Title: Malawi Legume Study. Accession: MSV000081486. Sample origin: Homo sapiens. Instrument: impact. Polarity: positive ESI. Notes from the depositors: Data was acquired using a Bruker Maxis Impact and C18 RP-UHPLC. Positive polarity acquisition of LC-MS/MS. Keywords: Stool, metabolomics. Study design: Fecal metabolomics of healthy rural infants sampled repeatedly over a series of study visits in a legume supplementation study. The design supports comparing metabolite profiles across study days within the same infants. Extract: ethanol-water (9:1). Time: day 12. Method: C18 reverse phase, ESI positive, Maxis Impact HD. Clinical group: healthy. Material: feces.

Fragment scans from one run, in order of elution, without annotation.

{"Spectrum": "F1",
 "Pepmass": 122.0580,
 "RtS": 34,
 "mz": [79.0532, 81.0695, 95.0125, 99.9487, 119.0418, 122.0576],
 "intensity": [7, 6, 7, 13, 8, 100]}

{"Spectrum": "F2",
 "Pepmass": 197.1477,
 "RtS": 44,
 "mz": [95.0602, 100.0710, 103.0735, 109.1016, 112.0892, 113.0893, 115.9563, 118.9485, 121.9783, 138.0853, 157.0275, 157.0560, 157.9744, 172.9773, 173.1228, 174.9733, 176.0349, 178.1336, 179.1402, 190.9656, 192.9896, 197.1512],
 "intensity": [100, 7, 15, 10, 67, 29, 10, 12, 12, 13, 10, 12, 11, 15, 18, 10, 15, 20, 13, 19, 13, 54]}

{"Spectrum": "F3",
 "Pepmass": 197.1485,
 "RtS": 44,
 "mz": [84.9588, 85.0590, 88.0762, 95.0600, 96.0644, 111.0560, 112.0869, 113.1032, 125.0002, 173.1194, 174.9749, 175.0821, 178.1357, 179.1328, 179.9945, 181.0862, 182.0943, 183.9580, 192.9802, 194.9404, 194.9846, 197.1480],
 "intensity": [6, 4, 5, 68, 8, 7, 100, 10, 6, 4, 6, 7, 30, 5, 7, 9, 9, 5, 5, 4, 5, 51]}

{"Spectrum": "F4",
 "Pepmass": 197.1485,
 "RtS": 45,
 "mz": [83.0612, 85.0620, 87.0446, 95.0616, 96.0635, 97.0680, 112.0601, 112.0876, 123.1166, 128.0721, 150.0599, 151.0457, 160.0224, 172.9768, 174.9808, 178.0847, 178.1334, 179.1406, 180.1433, 185.0445, 197.1495],
 "intensity": [4, 3, 3, 100, 7, 4, 4, 96, 4, 4, 3, 5, 4, 3, 4, 4, 32, 4, 2, 5, 39]}

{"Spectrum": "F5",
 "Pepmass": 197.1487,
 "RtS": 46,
 "mz": [83.0490, 86.0966, 95.0615, 96.0622, 100.0770, 103.0406, 105.0343, 112.0881, 113.0865, 117.0053, 125.0020, 128.0188, 142.0844, 158.0057, 167.9689, 174.9896, 175.1016, 175.1306, 177.9501, 178.1350, 179.0689, 179.1364, 181.9986, 184.0472, 185.9617, 187.9256, 197.1465],
 "intensity": [4, 3, 100, 14, 4, 6, 4, 91, 7, 2, 3, 2, 3, 4, 2, 2, 3, 4, 3, 13, 2, 11, 3, 4, 3, 2, 40]}

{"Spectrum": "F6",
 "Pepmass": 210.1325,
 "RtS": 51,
 "mz": [97.1057, 109.0774, 110.9756, 123.0835, 150.0694, 158.0941, 174.9716, 177.0562, 177.9294, 181.9638, 183.0437, 186.9658, 187.9523, 193.0806, 206.9522],
 "intensity": [74, 58, 46, 56, 42, 70, 63, 46, 60, 100, 46, 53, 51, 67, 100]}

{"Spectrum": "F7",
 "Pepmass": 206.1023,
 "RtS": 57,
 "mz": [82.0650, 84.9596, 85.0272, 98.9768, 115.0573, 116.0568, 118.0643, 130.0612, 142.0717, 143.0758, 143.9987, 144.0809, 145.0865, 146.0335, 146.0599, 159.0938, 160.0899, 162.0090, 165.1148, 170.0273, 170.0605, 188.0703, 188.9270, 189.0762, 190.0825, 195.0015, 197.0167],
 "intensity": [3, 3, 3, 2, 4, 3, 7, 3, 5, 3, 3, 18, 4, 3, 55, 8, 2, 4, 2, 2, 5, 100, 4, 7, 4, 5, 3]}

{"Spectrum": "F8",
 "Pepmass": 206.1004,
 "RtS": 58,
 "mz": [84.9629, 115.0542, 117.0643, 118.0488, 118.0662, 118.9451, 130.0666, 131.0870, 132.0822, 133.0848, 142.0668, 144.0821, 145.9565, 146.0613, 159.0928, 170.0622, 171.0666, 173.9259, 176.9909, 188.0718, 189.0755, 195.0034],
 "intensity": [3, 5, 2, 2, 5, 2, 3, 2, 7, 2, 12, 13, 2, 36, 12, 10, 7, 2, 4, 100, 11, 5]}

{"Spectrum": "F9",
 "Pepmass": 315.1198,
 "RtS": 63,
 "mz": [105.0279, 105.0416, 126.1599, 129.0967, 149.0609, 150.0622, 174.0590, 175.1217, 176.0925, 176.9022, 192.0298, 194.9978, 196.9811, 204.0163, 207.0567, 211.1319, 213.0114, 236.1045, 239.8736, 244.9365, 251.0597, 253.9855, 255.1391, 262.8853, 268.1050, 280.9277, 291.9092, 297.0966, 297.1408, 303.1884, 313.1648],
 "intensity": [8, 7, 4, 5, 100, 5, 7, 8, 7, 5, 7, 6, 5, 6, 9, 5, 12, 8, 9, 6, 5, 5, 5, 4, 5, 4, 5, 6, 4, 7, 4]}

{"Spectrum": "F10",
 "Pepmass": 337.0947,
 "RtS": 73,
 "mz": [127.0840, 165.0504, 174.9704, 178.9759, 190.0049, 194.9928, 195.0841, 196.9808, 204.1853, 209.0970, 213.0856, 248.2000, 252.1165, 254.8958, 254.9584, 259.1126, 260.1140, 268.1479, 275.9749, 276.1347, 283.9712, 284.1188, 292.1134, 312.9607, 314.1625, 319.1891, 320.1941, 331.2203, 333.9713, 334.0421],
 "intensity": [60, 97, 90, 60, 60, 90, 57, 60, 97, 57, 87, 100, 87, 67, 70, 73, 67, 80, 73, 60, 90, 97, 83, 53, 63, 90, 77, 80, 53, 83]}

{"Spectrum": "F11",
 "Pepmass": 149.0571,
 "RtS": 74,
 "mz": [84.9586, 89.0110, 95.0025, 99.0028, 113.9656, 125.0023, 130.0749, 131.0560, 132.0945, 135.0513, 145.0793],
 "intensity": [39, 89, 59, 70, 57, 61, 52, 87, 43, 57, 100]}

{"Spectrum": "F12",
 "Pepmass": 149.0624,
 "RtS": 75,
 "mz": [95.0624, 104.0118, 105.0362, 107.0808, 109.0257, 117.9573, 120.0341, 121.0300, 122.0211, 127.0033, 130.0904, 132.0060, 134.9582, 149.0599],
 "intensity": [9, 10, 14, 6, 10, 10, 10, 6, 5, 10, 7, 18, 9, 100]}

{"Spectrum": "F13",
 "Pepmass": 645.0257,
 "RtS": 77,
 "mz": [250.9925, 292.9948, 307.8606, 333.2078, 403.0338, 403.7824, 429.1742, 439.8354, 498.3853, 520.8577, 524.9650, 530.9785, 536.2891, 544.9356, 551.1052, 553.1466, 580.4414, 587.9163, 606.0432, 622.0310, 632.0901, 642.1531],
 "intensity": [100, 39, 61, 39, 46, 52, 43, 41, 50, 35, 61, 57, 70, 37, 52, 52, 46, 43, 41, 52, 61, 46]}

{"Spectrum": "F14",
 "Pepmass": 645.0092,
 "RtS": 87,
 "mz": [220.9428, 241.1546, 295.8774, 310.9416, 314.1719, 331.1202, 361.1754, 369.8723, 382.9376, 408.9346, 409.9866, 415.8542, 425.9666, 430.9969, 434.2485, 451.8944, 453.9773, 474.9495, 481.8824, 484.4812, 489.0758, 508.5330, 519.1276, 519.7197, 540.7990, 553.2465, 567.0195, 573.0620, 622.0333, 624.0466, 645.0084],
 "intensity": [36, 45, 51, 38, 43, 40, 40, 53, 60, 51, 57, 72, 34, 49, 60, 36, 64, 62, 43, 38, 55, 53, 45, 68, 40, 34, 53, 85, 38, 49, 100]}

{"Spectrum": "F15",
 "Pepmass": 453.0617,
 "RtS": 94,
 "mz": [118.0240, 174.0080, 187.9774, 193.0345, 202.0213, 204.0062, 208.0635, 210.0468, 220.0256, 228.0547, 230.0417, 238.0350, 239.0372, 246.0083, 254.0384, 255.0356, 256.0795, 259.1227, 264.0195, 282.0319, 283.0262, 291.9703, 300.0352, 301.0543, 337.2307, 337.9687, 347.0877, 350.0324, 351.1204, 359.2955, 386.2080, 390.4804, 413.5067, 426.0131, 432.1945, 453.0617],
 "intensity": [10, 7, 8, 7, 12, 10, 9, 16, 7, 8, 10, 12, 11, 8, 9, 8, 10, 8, 51, 100, 19, 8, 10, 11, 7, 9, 9, 8, 7, 7, 7, 8, 9, 7, 9, 40]}

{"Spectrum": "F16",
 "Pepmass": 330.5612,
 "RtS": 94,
 "mz": [91.1169, 125.0974, 134.0603, 146.0670, 149.0551, 162.0553, 174.0220, 192.0295, 200.0006, 202.0278, 205.0238, 206.0768, 208.0618, 208.1395, 220.0323, 230.0390, 231.0596, 236.0407, 238.0394, 245.9703, 246.0037, 247.0112, 252.8808, 254.0349, 256.0156, 256.0539, 257.0558, 264.0132, 273.0339, 282.0285, 287.0399, 300.0381, 303.8039, 307.9121, 309.9955, 313.9869],
 "intensity": [7, 5, 7, 5, 8, 100, 4, 5, 4, 6, 4, 6, 19, 5, 7, 5, 8, 8, 20, 4, 5, 7, 6, 10, 6, 12, 5, 15, 5, 49, 7, 17, 6, 5, 6, 5]}

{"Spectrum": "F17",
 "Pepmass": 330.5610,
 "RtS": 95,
 "mz": [123.0582, 142.0894, 149.0634, 162.0553, 163.0602, 171.1158, 190.0509, 191.0564, 202.0288, 208.0605, 213.1796, 220.0506, 226.0380, 228.0579, 230.0293, 236.0410, 237.0275, 238.0163, 244.0081, 246.0072, 256.0529, 264.0176, 265.0158, 266.9108, 267.9682, 279.9798, 281.7260, 282.0280, 283.0352, 284.0367, 293.1448, 300.0390, 301.0492, 304.1758, 308.8817, 310.0181],
 "intensity": [6, 5, 11, 100, 13, 6, 13, 8, 6, 29, 7, 14, 10, 5, 6, 11, 6, 5, 5, 9, 12, 11, 5, 5, 7, 11, 5, 71, 14, 11, 6, 13, 5, 6, 7, 7]}

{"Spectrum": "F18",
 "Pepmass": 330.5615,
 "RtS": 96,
 "mz": [149.0630, 149.1341, 162.0018, 162.0301, 162.0549, 163.0613, 174.0197, 190.0489, 192.0300, 192.0609, 202.0179, 207.1301, 208.0616, 209.0606, 210.0432, 220.0276, 230.9930, 236.0370, 238.0063, 238.0360, 239.0169, 243.0457, 246.0165, 253.9953, 254.0338, 256.0463, 264.0203, 264.0645, 265.0115, 265.2627, 272.0067, 281.9956, 282.0298, 283.0338, 300.0381, 326.9026],
 "intensity": [17, 5, 7, 7, 100, 9, 7, 26, 6, 5, 5, 5, 29, 5, 18, 8, 5, 5, 6, 25, 5, 8, 7, 6, 15, 19, 14, 5, 6, 9, 6, 7, 95, 12, 31, 5]}

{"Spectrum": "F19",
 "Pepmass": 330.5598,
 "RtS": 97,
 "mz": [143.1072, 149.0581, 162.0553, 190.0135, 190.0502, 193.0349, 202.0224, 207.9852, 208.0315, 208.0565, 209.0688, 210.0416, 213.1256, 218.0150, 219.9621, 220.0266, 229.1588, 236.0441, 238.0377, 240.2457, 243.0999, 246.0053, 247.0004, 252.0203, 256.0595, 257.0580, 263.9885, 264.0384, 272.0458, 282.0321, 283.0282, 290.0083, 300.0337, 307.2119, 318.3780, 323.8743],
 "intensity": [6, 13, 100, 5, 18, 7, 5, 8, 6, 36, 8, 6, 8, 5, 5, 22, 7, 13, 14, 6, 6, 9, 6, 8, 7, 5, 6, 7, 6, 60, 14, 8, 16, 6, 6, 6]}

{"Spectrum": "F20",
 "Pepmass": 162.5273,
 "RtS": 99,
 "mz": [116.0508, 117.0348, 122.0252, 131.0350, 134.0571, 136.0657, 139.9798, 144.0014, 144.0470, 145.0561, 146.9976, 149.0214, 151.0258, 159.1396],
 "intensity": [35, 35, 41, 48, 56, 25, 37, 30, 100, 27, 37, 41, 78, 51]}

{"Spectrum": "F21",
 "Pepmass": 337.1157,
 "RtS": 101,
 "mz": [101.0725, 114.0928, 127.1140, 149.0587, 169.9968, 171.1508, 187.1034, 206.0928, 206.1202, 207.1212, 208.0835, 245.9900, 262.0432, 268.9688, 277.1627, 282.0295, 283.1066, 283.9561, 285.9462, 292.2081, 301.0459, 302.1004, 307.0401, 310.9026, 319.1880, 320.1984, 331.2278, 335.1967],
 "intensity": [19, 19, 15, 12, 14, 14, 10, 11, 100, 63, 12, 17, 16, 14, 13, 33, 14, 15, 17, 12, 10, 25, 18, 16, 10, 12, 14, 10]}

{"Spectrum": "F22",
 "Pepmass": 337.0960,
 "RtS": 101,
 "mz": [85.1027, 98.9859, 123.0673, 136.9329, 155.1189, 156.0352, 176.9841, 189.1835, 205.0502, 206.1189, 208.1022, 228.0554, 232.9008, 253.9574, 257.0677, 264.9373, 272.0634, 276.2695, 280.0111, 281.0439, 292.7281, 297.9540, 301.9073, 303.0347, 305.0444, 306.0405, 310.0344, 314.1393, 314.9153, 315.9720, 319.1928, 328.9641, 330.1520, 331.2182, 335.1867, 335.2279],
 "intensity": [15, 9, 15, 12, 14, 20, 11, 10, 9, 100, 11, 14, 14, 14, 9, 19, 19, 17, 11, 19, 14, 12, 13, 11, 12, 18, 20, 11, 23, 12, 12, 13, 19, 14, 29, 16]}

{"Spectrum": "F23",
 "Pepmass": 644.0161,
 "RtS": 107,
 "mz": [80.9505, 215.8589, 222.8970, 242.9906, 270.8394, 286.0715, 290.9666, 325.0555, 360.2423, 360.4090, 370.8503, 388.9022, 409.0529, 428.9727, 436.7991, 439.1105, 465.1907, 473.8882, 496.2842, 503.0055, 514.0418, 535.8046, 540.1995, 553.8680, 555.4140, 557.0570, 565.5002, 579.1016],
 "intensity": [90, 63, 70, 67, 70, 57, 57, 80, 53, 60, 100, 87, 93, 60, 63, 57, 70, 70, 100, 67, 100, 57, 70, 73, 57, 100, 60, 77]}

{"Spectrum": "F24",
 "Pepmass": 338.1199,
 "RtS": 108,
 "mz": [90.0612, 105.0703, 149.0621, 171.1512, 191.0209, 205.0679, 206.1196, 207.1229, 209.8987, 210.2061, 211.0361, 213.0968, 226.1179, 231.1644, 232.9225, 251.0525, 270.1097, 282.0260, 284.0217, 293.2180, 329.1996, 334.0224, 334.0604, 336.1775, 336.2229],
 "intensity": [19, 25, 27, 26, 34, 20, 63, 43, 27, 34, 31, 30, 37, 22, 21, 22, 36, 34, 27, 39, 29, 19, 21, 21, 100]}

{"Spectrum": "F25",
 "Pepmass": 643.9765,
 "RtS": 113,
 "mz": [91.0370, 120.0604, 151.0304, 199.0255, 322.9279, 324.9135, 339.2282, 364.8211, 373.8914, 381.0402, 382.3280, 388.9379, 394.9940, 424.3945, 432.2032, 436.1733, 455.9518, 474.5748, 508.0069, 510.8428, 521.3160, 561.3930, 567.7619, 578.0084, 582.7959, 586.2090, 602.0248, 612.0457, 622.0397, 628.0457, 641.0173],
 "intensity": [48, 60, 65, 63, 48, 43, 40, 40, 60, 48, 60, 67, 45, 75, 48, 70, 50, 65, 53, 93, 70, 45, 53, 43, 45, 45, 100, 60, 63, 43, 43]}

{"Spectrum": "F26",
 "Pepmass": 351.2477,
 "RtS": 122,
 "mz": [81.0684, 92.0500, 107.0480, 128.1101, 130.0584, 136.0229, 149.0606, 150.0580, 153.1055, 156.9893, 174.0975, 182.0810, 202.1961, 206.1165, 207.1207, 208.1160, 237.0132, 240.1903, 242.0753, 250.9426, 259.0044, 260.9208, 265.0289, 270.0491, 280.0091, 285.9866, 312.9516, 320.1758, 326.9204, 328.6744, 331.1399, 332.0755, 343.3551, 346.8823, 349.0172, 351.2445],
 "intensity": [18, 9, 9, 15, 11, 10, 8, 17, 13, 14, 13, 10, 9, 72, 12, 13, 10, 15, 15, 9, 17, 11, 11, 13, 12, 12, 12, 14, 11, 13, 10, 13, 11, 18, 14, 100]}

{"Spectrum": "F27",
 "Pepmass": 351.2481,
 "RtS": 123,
 "mz": [87.1003, 98.9031, 107.0503, 121.0607, 128.1072, 131.0870, 149.0608, 150.0706, 171.0703, 175.0895, 176.0741, 202.9734, 205.7951, 206.0882, 206.1192, 206.9247, 207.1262, 208.1216, 208.9960, 221.0991, 224.8722, 250.9371, 257.0349, 259.9457, 277.0758, 285.1797, 287.9925, 292.0349, 296.9536, 303.1924, 304.9355, 318.0031, 329.1952, 333.1870, 349.2461, 351.2514],
 "intensity": [5, 4, 5, 5, 8, 6, 5, 4, 4, 6, 4, 4, 3, 4, 100, 5, 13, 5, 4, 4, 4, 3, 4, 5, 4, 4, 3, 7, 4, 7, 9, 5, 5, 5, 5, 44]}

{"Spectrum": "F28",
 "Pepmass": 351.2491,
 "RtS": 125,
 "mz": [128.0960, 132.1009, 132.9819, 136.0741, 149.0582, 150.0623, 157.1383, 168.1413, 186.9884, 192.8876, 197.9799, 199.0958, 201.1273, 206.1175, 207.1198, 219.0476, 224.0614, 226.7770, 230.9953, 249.8570, 266.1296, 271.9972, 273.9876, 277.1874, 280.1890, 284.1980, 305.0023, 307.1107, 312.2617, 328.0339, 332.2331, 335.3197, 337.1210, 345.0022, 349.2847, 351.2468],
 "intensity": [6, 15, 6, 7, 6, 6, 6, 8, 5, 6, 7, 5, 6, 100, 10, 5, 6, 4, 5, 6, 8, 6, 5, 6, 5, 8, 5, 6, 6, 5, 6, 5, 5, 5, 6, 34]}

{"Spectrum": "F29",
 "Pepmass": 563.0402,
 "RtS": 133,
 "mz": [114.0654, 162.0658, 270.1539, 271.0354, 272.0463, 273.0293, 280.0372, 281.1934, 293.0128, 293.1726, 294.0188, 295.0112, 297.8576, 301.1375, 337.9746, 344.9976, 349.9836, 362.9987, 364.4093, 367.2615, 382.8775, 390.1675, 392.8704, 396.4670, 411.2429, 422.1202, 433.7911, 437.9674, 446.5429, 452.9648, 471.0310, 476.9055, 501.0516, 545.2347, 560.3408, 561.2910],
 "intensity": [6, 8, 7, 8, 6, 6, 5, 5, 100, 7, 28, 13, 5, 5, 6, 8, 5, 10, 8, 8, 7, 5, 6, 6, 9, 6, 5, 5, 7, 6, 5, 6, 5, 11, 7, 5]}

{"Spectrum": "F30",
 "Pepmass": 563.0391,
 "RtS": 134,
 "mz": [108.0444, 156.0101, 204.8805, 271.0328, 272.0039, 272.9936, 275.8379, 279.1281, 293.0140, 294.0203, 295.0120, 311.0235, 312.0222, 326.9948, 344.9977, 363.0132, 427.0321, 476.4965, 536.9775, 539.8565, 557.9467],
 "intensity": [3, 4, 2, 4, 2, 3, 2, 2, 100, 13, 7, 12, 3, 2, 6, 5, 3, 2, 2, 3, 3]}

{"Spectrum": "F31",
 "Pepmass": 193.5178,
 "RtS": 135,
 "mz": [113.9698, 122.0899, 123.9498, 124.9929, 132.0369, 135.0472, 138.0326, 146.0614, 147.0634, 148.1072, 150.0129, 150.0318, 155.9577, 171.9725, 174.0552, 175.0278, 175.0811, 182.0120, 190.9909, 191.9983],
 "intensity": [15, 16, 10, 12, 10, 69, 24, 100, 13, 13, 15, 10, 13, 12, 9, 14, 15, 26, 13, 17]}

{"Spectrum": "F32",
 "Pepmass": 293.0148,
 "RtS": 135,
 "mz": [86.0962, 107.0485, 113.0991, 116.0319, 130.0819, 149.1087, 157.0767, 164.9928, 168.0361, 175.9644, 176.1059, 182.9354, 187.0891, 203.0225, 212.1085, 212.1388, 214.9343, 222.0444, 223.0256, 229.0456, 230.1388, 233.9626, 235.0676, 242.7608, 249.0834, 251.0336, 262.0700, 262.1826, 265.9373, 271.9893, 276.1374, 279.1817, 280.9477, 286.9760, 291.1845, 293.0109],
 "intensity": [5, 6, 6, 10, 6, 7, 7, 9, 5, 9, 5, 5, 6, 7, 16, 5, 5, 5, 6, 9, 7, 9, 6, 12, 4, 7, 7, 6, 5, 8, 5, 6, 4, 8, 6, 100]}

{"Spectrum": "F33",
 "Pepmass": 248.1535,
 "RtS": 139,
 "mz": [75.0922, 84.0815, 85.0846, 91.0531, 104.0645, 107.0495, 112.1097, 113.0705, 113.1191, 115.1078, 119.0416, 120.0593, 129.1375, 131.0573, 136.0545, 139.0112, 139.9716, 154.1017, 155.1188, 181.0636, 182.0729, 210.0659, 212.1763, 212.8172, 213.1742, 218.1341, 223.0718, 225.0918, 226.0949, 227.0959, 227.1454, 229.2016, 230.2054, 240.1480, 245.9983, 248.1532],
 "intensity": [3, 4, 2, 5, 4, 17, 8, 5, 4, 3, 3, 8, 15, 7, 2, 3, 3, 3, 29, 5, 6, 5, 4, 4, 3, 3, 3, 100, 27, 5, 7, 23, 6, 7, 3, 47]}

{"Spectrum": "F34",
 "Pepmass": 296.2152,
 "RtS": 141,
 "mz": [84.9569, 98.0973, 105.0366, 112.9003, 116.0708, 154.9454, 155.1416, 158.1035, 158.1213, 159.1238, 167.0238, 170.1054, 176.9569, 186.9231, 187.1342, 193.1319, 201.0065, 206.1118, 207.1521, 218.0927, 219.0171, 221.0468, 233.1068, 239.0252, 240.9132, 242.0199, 246.9266, 250.9370, 254.1414, 257.2287, 273.0018, 274.2065, 274.9951, 277.2122, 294.2197, 296.2154],
 "intensity": [6, 5, 6, 4, 16, 8, 5, 7, 11, 9, 5, 4, 6, 6, 5, 6, 5, 6, 6, 7, 7, 5, 5, 6, 5, 5, 6, 4, 5, 6, 5, 6, 5, 10, 7, 100]}

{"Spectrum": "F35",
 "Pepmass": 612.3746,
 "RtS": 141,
 "mz": [118.0872, 119.0931, 120.0882, 145.0485, 196.9851, 212.0197, 223.0253, 225.0898, 238.1014, 264.0320, 266.0162, 295.0535, 310.8036, 312.1656, 330.3689, 335.1500, 337.1098, 392.8468, 416.6866, 435.0505, 446.9402, 450.7971, 467.2818, 470.8833, 471.4059, 495.2928, 496.2980, 516.0332, 536.0227, 537.8879, 547.1564, 570.1049, 578.0027, 588.0019, 593.1558, 612.3727],
 "intensity": [100, 14, 11, 6, 8, 6, 5, 6, 6, 5, 11, 7, 5, 8, 8, 13, 6, 7, 8, 6, 7, 8, 7, 6, 7, 18, 18, 10, 9, 6, 10, 9, 6, 7, 6, 12]}

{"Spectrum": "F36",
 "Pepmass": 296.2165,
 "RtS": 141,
 "mz": [86.0983, 112.1148, 116.0738, 120.0808, 128.1046, 135.0791, 138.1231, 139.0632, 158.1208, 166.0243, 168.0972, 173.1315, 177.0142, 215.0220, 220.0363, 228.9818, 229.0867, 236.9314, 238.1674, 245.0724, 254.9093, 257.2563, 259.8683, 265.1321, 273.8882, 274.1888, 275.0933, 276.1288, 277.1861, 291.7176, 291.8608, 296.2130],
 "intensity": [7, 8, 6, 6, 8, 7, 8, 8, 29, 5, 6, 8, 6, 7, 5, 5, 5, 5, 6, 5, 10, 7, 7, 5, 5, 6, 8, 7, 5, 5, 7, 100]}

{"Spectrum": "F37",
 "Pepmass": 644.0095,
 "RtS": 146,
 "mz": [85.0510, 155.0807, 175.0087, 211.0801, 280.1679, 293.0245, 295.0342, 308.8724, 316.9646, 317.0070, 333.1046, 352.9469, 368.0287, 376.9956, 383.0043, 385.1868, 392.8755, 406.0981, 424.9309, 430.4933, 431.0125, 446.9672, 456.7423, 466.0378, 486.0172, 489.4820, 492.8600, 494.0985, 494.4605, 495.6541, 503.9088, 519.6791, 520.7529, 622.0190, 642.5018, 644.0089],
 "intensity": [9, 7, 8, 8, 9, 7, 8, 13, 7, 7, 8, 7, 10, 11, 7, 7, 7, 7, 7, 8, 7, 8, 9, 7, 8, 11, 8, 14, 10, 11, 12, 9, 12, 10, 8, 100]}

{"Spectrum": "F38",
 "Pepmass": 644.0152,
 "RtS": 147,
 "mz": [174.8881, 205.0145, 225.0275, 253.1795, 253.9273, 254.9985, 272.0901, 278.0278, 283.1954, 308.9234, 311.3054, 313.1938, 330.9667, 368.8499, 400.0201, 404.6833, 409.9257, 414.4258, 432.4359, 439.1228, 440.2049, 441.9532, 484.8137, 487.2591, 512.9281, 531.3257, 546.0016, 585.9042, 585.9997, 587.4180, 591.5941, 602.0251, 606.8908, 641.3408, 641.6601, 644.0078],
 "intensity": [7, 6, 6, 7, 11, 7, 7, 7, 8, 7, 6, 7, 10, 7, 7, 8, 7, 8, 9, 7, 12, 10, 11, 7, 11, 8, 9, 8, 7, 8, 10, 13, 8, 7, 7, 100]}

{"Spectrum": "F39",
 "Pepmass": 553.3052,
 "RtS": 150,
 "mz": [100.0797, 121.0771, 151.0800, 159.0169, 171.1510, 189.0376, 199.1527, 218.0778, 224.0649, 227.2253, 228.1376, 246.9439, 266.0296, 267.0694, 293.1031, 299.7879, 316.0861, 337.0438, 337.8852, 352.1114, 367.1156, 380.8886, 393.0705, 393.9492, 405.2202, 406.2132, 437.1964, 466.0473, 480.0909, 485.0714, 494.1608, 525.9619, 536.5581, 549.7671, 550.3083, 553.2996],
 "intensity": [16, 7, 7, 8, 33, 11, 11, 10, 7, 12, 7, 7, 8, 7, 8, 8, 8, 7, 7, 9, 8, 11, 15, 10, 7, 10, 10, 8, 11, 10, 7, 9, 8, 7, 7, 100]}

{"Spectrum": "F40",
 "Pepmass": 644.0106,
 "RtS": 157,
 "mz": [90.9743, 107.9709, 136.9191, 140.0613, 213.0981, 238.0248, 256.0494, 343.9798, 361.0946, 403.0718, 447.4473, 452.9014, 458.8631, 482.0590, 483.1429, 489.1268, 492.9135, 498.4230, 506.1518, 508.4774, 517.5383, 529.7864, 530.9957, 533.1777, 535.8081, 537.2738, 541.0548, 543.5499, 588.5894, 597.1118, 602.7666, 603.4818, 612.7828, 621.0446, 640.9932, 644.0140],
 "intensity": [7, 6, 5, 7, 8, 6, 8, 6, 7, 9, 8, 6, 11, 7, 6, 7, 8, 11, 9, 6, 11, 7, 9, 7, 7, 6, 6, 6, 6, 6, 6, 6, 7, 6, 7, 100]}
